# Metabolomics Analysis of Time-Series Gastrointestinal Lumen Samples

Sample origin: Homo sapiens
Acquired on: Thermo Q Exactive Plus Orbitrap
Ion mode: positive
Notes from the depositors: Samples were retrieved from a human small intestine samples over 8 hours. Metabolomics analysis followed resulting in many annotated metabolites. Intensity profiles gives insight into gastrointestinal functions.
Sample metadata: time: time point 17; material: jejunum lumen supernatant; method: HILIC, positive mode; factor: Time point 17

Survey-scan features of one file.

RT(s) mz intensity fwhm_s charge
394 113.1076 1.0e6 5 -
394 214.1059 4.6e5 11 -
394 214.0711 2.8e5 8 -
395 304.1664 1.1e6 2 1
395 537.1729 3.4e5 2 1
395 195.1232 3.2e5 45 -
395 343.2641 2.4e5 2 -
395 118.0654 2.5e6 10 -
395 64.5948 6.2e5 3 -
395 619.3234 4.8e5 3 1
395 64.5958 2.6e5 3 -
395 145.3390 2.3e5 3 -
395 639.4207 2.0e5 3 1
396 122.0967 1.4e6 8 -
396 291.1873 5.1e5 3 2
396 113.1076 1.2e6 2 -
397 498.2840 5.0e5 2 1
397 584.3443 3.0e5 3 1
397 444.2377 2.4e5 8 -
398 887.4687 8.3e5 10 1
398 630.4227 3.9e5 3 1
398 461.2745 3.7e5 11 1
398 139.1233 1.2e6 6 -
398 576.3407 3.0e5 3 1
399 145.1339 1.2e6 3 -
399 252.0346 4.7e5 4 -
399 274.0167 3.6e5 5 -
400 118.0865 1.6e6 2 -
400 113.1078 1.3e6 2 -
400 88.1123 5.9e5 3 -
400 523.2566 6.7e5 17 -
400 537.1728 3.4e5 3 1
401 141.0007 2.5e6 53 -
401 558.3302 1.1e6 4 1
401 214.1501 5.2e5 3 -
401 492.2369 3.7e5 11 -
401 580.3122 2.5e5 4 1
401 689.4363 2.7e5 5 1
402 76.0759 1.0e6 3 -
402 491.2335 1.2e6 11 -
402 214.1471 6.6e5 9 -
402 542.2912 2.4e5 3 1
402 336.1927 2.1e5 3 -
403 100.1123 3.0e5 19 -
403 214.0349 5.2e5 11 -
403 115.1233 4.5e5 19 -
404 118.0865 1.8e6 2 -
404 230.1870 4.9e5 3 -
405 134.1179 2.2e5 11 -
405 484.3142 1.2e6 3 1
405 506.2962 6.8e5 3 1
406 530.2986 2.4e6 3 1
406 102.1280 1.2e6 23 -
406 540.3405 8.8e5 11 -
406 496.3278 6.7e5 3 1
406 302.2082 4.0e5 3 -
406 131.1182 3.3e5 3 -
407 118.0865 2.4e6 6 -
407 265.1554 1.1e6 2 1
407 552.2807 5.8e5 3 1
407 329.1503 4.7e5 2 1
407 75.1000 6.6e5 11 -
407 450.1770 5.1e5 2 1
408 253.1529 3.9e5 4 -
408 116.1073 3.7e5 12 -
409 161.1369 1.2e6 7 -
409 214.0316 6.4e5 18 -
410 77.0387 1.6e6 9 1
410 83.0606 8.4e5 4 -
410 257.2270 2.4e5 2 -
410 445.3033 2.3e5 2 -
410 511.3755 8.5e5 2 1
410 495.3806 5.2e5 2 1
410 80.9480 3.7e5 3 -
410 541.3441 3.0e5 9 -
410 368.1615 2.7e5 3 -
411 214.1092 2.8e5 7 -
411 118.0865 2.4e6 4 -
411 459.2613 1.4e6 5 1
411 513.3007 5.8e5 2 1
411 315.1348 2.4e5 3 -
411 338.3427 2.2e5 6 -
412 295.1661 1.4e6 3 1
413 83.0606 8.3e5 58 -
413 122.0967 5.2e5 11 -
413 112.0953 2.7e5 6 -
414 214.1458 5.1e5 6 -
414 713.0684 3.3e5 6 1
414 711.0715 2.7e5 6 -
414 481.2618 2.0e5 2 -
415 118.0654 2.2e6 6 -
415 428.2535 2.1e6 2 2
415 118.0865 2.1e6 4 -
415 102.1280 1.3e6 8 -
415 483.2880 5.5e5 6 2
415 279.1382 3.9e5 3 -
415 88.0759 2.4e6 8 -
415 214.0339 5.4e5 2 -
416 439.2443 2.3e5 2 2
416 511.2849 2.0e5 2 -
